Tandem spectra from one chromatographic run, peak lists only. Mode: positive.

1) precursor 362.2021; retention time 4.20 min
109.105,25
120.079,25
151.075,20
162.023,46
163.113,18
193.160,20
222.147,30
224.113,19
268.193,20
291.199,26
309.198,21
316.204,18
325.201,18
327.199,21
339.077,20
342.214,31
360.281,27
362.200,100

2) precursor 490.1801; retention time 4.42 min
147.116,19
247.091,11
307.249,13
333.171,37
351.185,69
352.183,27
353.246,40
367.186,14
369.195,100
370.200,16
371.259,29
387.208,36
449.152,70
450.152,15
467.164,84
469.302,13
471.256,12
487.248,28

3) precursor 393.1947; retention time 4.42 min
125.099,16
127.078,23
133.100,24
137.046,38
139.111,25
151.109,23
163.111,19
165.131,19
275.199,15
277.216,100
295.226,67
296.228,19
355.162,18
355.269,18
373.203,16
373.277,26
375.182,16
391.208,48

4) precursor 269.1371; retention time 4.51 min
102.035,6
107.084,7
113.091,8
119.080,6
141.980,7
147.083,7
172.074,8
189.086,7
198.084,7
219.130,8
225.080,8
229.159,10
230.084,6
231.138,6
252.102,7
257.035,7
259.129,7
269.138,100

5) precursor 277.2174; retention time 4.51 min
85.031,12
99.078,11
107.082,14
146.079,9
150.140,13
155.107,10
160.121,9
177.112,8
191.040,8
201.116,10
210.105,8
244.126,15
244.801,11
253.111,9
260.094,14
260.136,10
275.214,9
277.218,100

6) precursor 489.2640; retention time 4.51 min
293.206,13
333.192,12
347.154,11
351.182,36
352.193,12
369.196,40
370.246,12
386.234,11
389.275,12
442.248,13
449.150,15
450.163,11
465.139,12
467.171,25
471.255,13
487.241,15
487.307,23
489.264,100

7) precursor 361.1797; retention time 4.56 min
81.030,10
81.070,10
97.096,9
113.060,14
133.103,13
200.160,10
201.170,15
212.115,16
212.164,13
213.122,10
223.153,9
258.154,16
259.165,13
279.228,15
306.260,9
344.157,11
359.248,18
361.179,100

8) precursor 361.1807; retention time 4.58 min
101.041,9
109.098,8
122.026,18
143.077,13
162.023,10
163.074,12
166.122,8
212.114,10
213.131,10
258.171,12
279.236,10
296.176,10
315.141,13
341.742,9
343.167,10
343.229,9
354.238,12
361.181,100

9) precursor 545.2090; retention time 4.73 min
126.098,15
159.093,13
355.263,62
373.274,34
407.172,26
408.178,13
409.186,50
411.223,35
413.264,17
415.949,13
429.237,65
429.301,29
447.246,20
504.249,15
527.203,53
542.165,14
543.294,15
545.205,100

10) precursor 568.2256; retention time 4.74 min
393.211,23
394.216,7
411.221,48
412.229,13
415.212,3
429.231,34
430.230,3
447.240,24
448.248,6
465.255,11
509.190,9
510.196,5
527.198,59
528.206,12
529.197,4
545.211,100
546.213,22
547.210,12

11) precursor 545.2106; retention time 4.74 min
123.115,15
153.092,16
198.106,17
219.083,15
355.265,30
373.276,29
393.201,27
409.183,17
411.223,86
429.238,27
429.303,16
447.247,16
484.311,17
527.199,29
529.329,18
543.172,19
543.279,15
545.207,100

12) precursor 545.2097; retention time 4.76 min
130.055,22
171.122,20
355.269,32
373.273,41
393.215,32
409.182,30
412.226,22
427.192,53
429.231,62
429.294,59
431.301,22
447.240,24
468.369,22
527.200,45
528.203,34
540.687,20
543.271,22
545.213,100

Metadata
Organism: Mus musculus
Instrument: maXis
Time: 11 months
Health: obese no IgA
Antibiotics: none
Strain: C57Bl/6
Genotype: Iga knockout
Method: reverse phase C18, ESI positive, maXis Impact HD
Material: feces
Treatment: high-fat diet
Extract: ethanol-water (9:1)
Study: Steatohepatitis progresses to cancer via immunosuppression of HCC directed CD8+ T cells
